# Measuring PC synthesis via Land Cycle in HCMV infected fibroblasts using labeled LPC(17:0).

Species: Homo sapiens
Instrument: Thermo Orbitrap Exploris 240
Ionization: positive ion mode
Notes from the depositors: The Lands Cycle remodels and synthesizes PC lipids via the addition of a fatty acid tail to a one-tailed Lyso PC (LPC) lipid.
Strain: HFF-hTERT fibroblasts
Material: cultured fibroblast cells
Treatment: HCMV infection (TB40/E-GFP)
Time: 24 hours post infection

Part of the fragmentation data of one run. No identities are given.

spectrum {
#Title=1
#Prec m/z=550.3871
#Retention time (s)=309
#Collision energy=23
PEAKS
76.986 = 3.7
88.907 = 4.1
102.857 = 3.5
104.107 = 5.5
184.073 = 100.0
298.215 = 3.4
352.267 = 3.3
383.410 = 3.7
386.400 = 3.6
399.099 = 3.7
417.324 = 3.6
532.379 = 3.7
550.385 = 20.6
}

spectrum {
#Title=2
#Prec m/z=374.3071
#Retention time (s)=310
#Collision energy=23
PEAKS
50.457 = 55.0
51.301 = 65.2
56.291 = 54.1
57.591 = 68.1
67.625 = 60.8
70.472 = 61.2
128.219 = 66.3
194.844 = 63.2
222.719 = 74.7
232.425 = 59.3
358.069 = 100.0
}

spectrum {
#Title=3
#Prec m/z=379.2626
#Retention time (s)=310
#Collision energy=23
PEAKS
74.007 = 3.7
94.028 = 3.2
97.872 = 3.3
154.124 = 4.0
379.261 = 100.0
}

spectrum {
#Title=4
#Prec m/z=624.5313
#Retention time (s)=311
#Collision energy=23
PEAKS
97.002 = 25.1
146.833 = 27.8
184.073 = 100.0
221.084 = 34.0
258.045 = 27.5
369.122 = 31.2
529.988 = 28.4
}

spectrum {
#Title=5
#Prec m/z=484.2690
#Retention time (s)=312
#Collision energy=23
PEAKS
62.943 = 64.5
198.159 = 59.1
239.893 = 75.1
247.071 = 59.8
327.198 = 70.1
343.311 = 100.0
440.684 = 56.5
463.809 = 69.0
472.692 = 59.1
}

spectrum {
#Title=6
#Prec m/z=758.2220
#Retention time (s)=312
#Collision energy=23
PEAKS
82.041 = 3.5
82.046 = 3.4
149.045 = 11.3
156.871 = 3.8
167.056 = 10.9
184.073 = 6.5
221.085 = 15.4
225.043 = 8.2
239.096 = 16.1
281.051 = 27.5
295.104 = 7.8
299.062 = 100.0
341.019 = 9.8
345.021 = 3.4
355.070 = 42.9
359.028 = 37.1
369.123 = 6.2
415.036 = 41.0
429.088 = 53.5
475.007 = 4.3
503.107 = 41.2
563.072 = 4.5
671.722 = 3.9
758.227 = 4.9
}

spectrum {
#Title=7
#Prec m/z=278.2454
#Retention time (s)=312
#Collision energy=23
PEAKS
143.841 = 4.9
167.824 = 5.1
237.127 = 5.7
278.245 = 100.0
}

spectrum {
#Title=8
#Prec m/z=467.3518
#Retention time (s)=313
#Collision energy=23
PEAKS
61.899 = 1.6
154.847 = 1.7
160.166 = 1.7
192.130 = 1.6
196.099 = 1.4
201.799 = 1.7
272.746 = 1.7
420.784 = 1.9
424.273 = 1.7
433.236 = 1.7
467.352 = 100.0
}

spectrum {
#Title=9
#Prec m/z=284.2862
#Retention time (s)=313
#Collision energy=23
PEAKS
249.249 = 100.0
267.259 = 97.5
}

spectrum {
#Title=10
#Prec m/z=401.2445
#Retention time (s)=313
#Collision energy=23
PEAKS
121.009 = 2.3
125.868 = 2.6
134.117 = 2.3
197.912 = 2.1
219.076 = 2.5
226.153 = 2.1
401.244 = 100.0
}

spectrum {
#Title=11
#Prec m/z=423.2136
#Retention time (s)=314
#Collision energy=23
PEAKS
86.965 = 2.5
107.960 = 2.8
171.149 = 3.7
184.138 = 2.9
206.178 = 2.6
286.832 = 3.1
423.214 = 100.0
}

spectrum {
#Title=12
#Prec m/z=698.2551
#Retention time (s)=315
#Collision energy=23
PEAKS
117.942 = 33.8
141.975 = 29.4
152.996 = 28.3
184.074 = 100.0
221.084 = 58.6
225.043 = 49.3
239.095 = 76.3
295.103 = 45.0
369.121 = 53.3
566.199 = 36.5
673.376 = 38.4
680.221 = 34.2
}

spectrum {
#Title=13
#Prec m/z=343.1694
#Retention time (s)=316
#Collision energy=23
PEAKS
53.050 = 61.9
66.076 = 73.6
104.001 = 66.3
112.996 = 67.7
133.989 = 62.4
195.147 = 68.3
223.111 = 100.0
}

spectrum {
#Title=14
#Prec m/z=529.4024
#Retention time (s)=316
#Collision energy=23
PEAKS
86.096 = 1.8
102.056 = 1.5
104.107 = 38.3
109.907 = 1.5
124.013 = 1.6
184.073 = 38.5
209.085 = 1.5
215.060 = 1.4
511.390 = 14.4
529.402 = 100.0
}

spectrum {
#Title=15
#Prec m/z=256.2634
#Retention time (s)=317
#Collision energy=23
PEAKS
256.263 = 100.0
}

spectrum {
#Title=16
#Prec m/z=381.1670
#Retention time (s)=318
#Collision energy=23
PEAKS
60.053 = 2.2
138.867 = 2.5
164.184 = 2.5
246.173 = 2.8
335.057 = 2.4
381.167 = 100.0
}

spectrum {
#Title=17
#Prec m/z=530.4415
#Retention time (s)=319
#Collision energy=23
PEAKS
104.107 = 90.2
184.073 = 100.0
350.294 = 36.4
369.301 = 68.4
448.209 = 38.0
487.277 = 76.7
512.395 = 49.5
}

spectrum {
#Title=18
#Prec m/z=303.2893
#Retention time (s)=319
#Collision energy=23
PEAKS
55.004 = 51.6
60.053 = 43.4
205.808 = 39.9
219.123 = 54.8
237.133 = 100.0
}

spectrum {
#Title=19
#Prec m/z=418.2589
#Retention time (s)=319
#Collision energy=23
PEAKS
58.827 = 89.4
63.188 = 85.6
65.507 = 100.0
73.584 = 92.0
83.654 = 88.0
88.201 = 86.7
98.821 = 78.8
99.244 = 78.3
118.630 = 87.9
326.696 = 88.2
}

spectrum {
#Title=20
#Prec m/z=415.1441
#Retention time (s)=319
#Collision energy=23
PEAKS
119.086 = 3.2
175.078 = 1.3
293.935 = 1.3
344.975 = 2.4
367.383 = 1.6
415.144 = 100.0
}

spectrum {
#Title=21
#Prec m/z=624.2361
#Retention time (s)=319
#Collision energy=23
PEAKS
84.013 = 48.9
184.074 = 100.0
215.185 = 41.5
274.968 = 50.8
295.103 = 57.5
369.119 = 49.9
397.124 = 40.3
}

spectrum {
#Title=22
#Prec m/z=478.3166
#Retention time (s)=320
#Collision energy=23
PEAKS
164.122 = 96.4
319.721 = 95.8
321.359 = 100.0
365.067 = 98.6
}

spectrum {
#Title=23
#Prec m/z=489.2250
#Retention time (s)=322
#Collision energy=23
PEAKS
59.050 = 2.8
80.948 = 2.9
130.869 = 2.9
192.033 = 3.1
334.876 = 3.0
377.187 = 3.5
400.986 = 3.1
418.995 = 5.8
446.273 = 9.3
481.024 = 3.3
486.548 = 3.2
489.225 = 100.0
}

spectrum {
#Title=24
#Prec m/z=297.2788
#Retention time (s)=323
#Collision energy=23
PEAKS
107.093 = 24.9
297.279 = 100.0
}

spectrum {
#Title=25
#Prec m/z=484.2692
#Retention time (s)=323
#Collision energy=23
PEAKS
77.104 = 15.0
118.088 = 14.6
141.125 = 14.7
171.828 = 17.1
291.974 = 16.5
328.861 = 20.3
407.212 = 14.9
420.748 = 14.5
428.287 = 22.3
467.359 = 21.7
484.276 = 100.0
}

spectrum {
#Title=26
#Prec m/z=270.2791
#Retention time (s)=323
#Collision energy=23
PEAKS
270.279 = 100.0
}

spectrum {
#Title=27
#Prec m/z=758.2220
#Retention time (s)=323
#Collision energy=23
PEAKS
88.892 = 4.4
149.045 = 11.2
167.056 = 8.4
184.074 = 11.8
202.089 = 7.4
221.085 = 16.1
225.044 = 5.4
239.095 = 19.5
264.283 = 3.8
281.051 = 35.3
295.104 = 4.6
298.169 = 4.2
299.062 = 100.0
341.018 = 7.5
355.070 = 41.2
359.029 = 35.8
390.443 = 3.6
415.037 = 40.8
429.089 = 57.6
459.350 = 3.6
475.004 = 7.1
503.107 = 50.4
504.106 = 5.2
758.224 = 7.6
}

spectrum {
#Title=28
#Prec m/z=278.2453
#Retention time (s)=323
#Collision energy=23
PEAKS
73.013 = 10.7
231.808 = 8.7
232.852 = 8.4
278.245 = 100.0
}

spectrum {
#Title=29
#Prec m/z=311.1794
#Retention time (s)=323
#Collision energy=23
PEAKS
60.035 = 54.3
98.855 = 62.9
105.070 = 100.0
121.134 = 55.6
121.990 = 56.9
166.103 = 59.5
296.231 = 65.9
302.013 = 54.6
}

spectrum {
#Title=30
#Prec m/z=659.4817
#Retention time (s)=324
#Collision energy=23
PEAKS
177.112 = 100.0
221.139 = 68.6
222.136 = 25.8
503.521 = 25.4
644.127 = 25.1
}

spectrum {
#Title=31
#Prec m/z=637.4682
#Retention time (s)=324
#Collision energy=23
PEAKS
133.086 = 100.0
136.092 = 15.4
142.040 = 14.5
166.928 = 15.2
177.112 = 80.0
184.073 = 51.8
221.139 = 65.0
265.164 = 21.3
344.402 = 14.5
496.408 = 25.1
600.307 = 16.9
}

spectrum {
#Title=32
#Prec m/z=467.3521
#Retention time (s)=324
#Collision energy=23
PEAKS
69.917 = 0.9
125.034 = 0.9
201.927 = 1.0
295.318 = 1.7
313.330 = 1.0
449.323 = 2.2
467.352 = 100.0
}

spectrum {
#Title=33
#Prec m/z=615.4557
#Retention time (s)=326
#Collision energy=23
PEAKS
133.086 = 100.0
177.112 = 70.8
199.126 = 28.0
221.139 = 70.1
222.273 = 16.3
232.083 = 14.2
243.151 = 33.4
248.043 = 15.2
251.783 = 16.1
255.818 = 15.0
258.758 = 16.6
284.098 = 15.7
341.342 = 21.3
357.099 = 16.4
413.733 = 14.5
415.253 = 16.3
591.278 = 17.9
}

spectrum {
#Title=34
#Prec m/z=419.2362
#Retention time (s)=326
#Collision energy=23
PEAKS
64.087 = 50.0
108.966 = 42.9
124.158 = 48.4
244.808 = 41.7
262.704 = 43.6
363.172 = 100.0
}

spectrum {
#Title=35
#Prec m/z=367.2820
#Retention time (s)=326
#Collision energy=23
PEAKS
57.034 = 2.4
65.983 = 2.4
88.978 = 2.9
205.985 = 2.6
263.832 = 2.5
296.233 = 3.1
367.282 = 100.0
}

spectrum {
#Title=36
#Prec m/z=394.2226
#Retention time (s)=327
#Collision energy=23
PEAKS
83.995 = 87.5
102.100 = 100.0
322.710 = 88.7
366.703 = 87.3
}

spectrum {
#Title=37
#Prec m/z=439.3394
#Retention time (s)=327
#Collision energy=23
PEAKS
109.937 = 1.6
195.237 = 1.4
202.066 = 2.7
286.924 = 1.4
439.341 = 100.0
}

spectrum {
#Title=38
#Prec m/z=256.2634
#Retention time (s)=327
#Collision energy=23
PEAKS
256.263 = 100.0
}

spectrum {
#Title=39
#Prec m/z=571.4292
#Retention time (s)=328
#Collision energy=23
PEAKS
122.065 = 21.5
133.086 = 100.0
156.893 = 22.7
177.112 = 68.2
199.125 = 32.0
221.139 = 58.1
274.070 = 21.5
428.263 = 24.5
428.763 = 44.8
533.644 = 23.5
}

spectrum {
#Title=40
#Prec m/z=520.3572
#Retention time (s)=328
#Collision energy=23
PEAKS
63.086 = 100.0
96.966 = 74.7
117.897 = 86.7
156.074 = 86.2
156.106 = 81.6
}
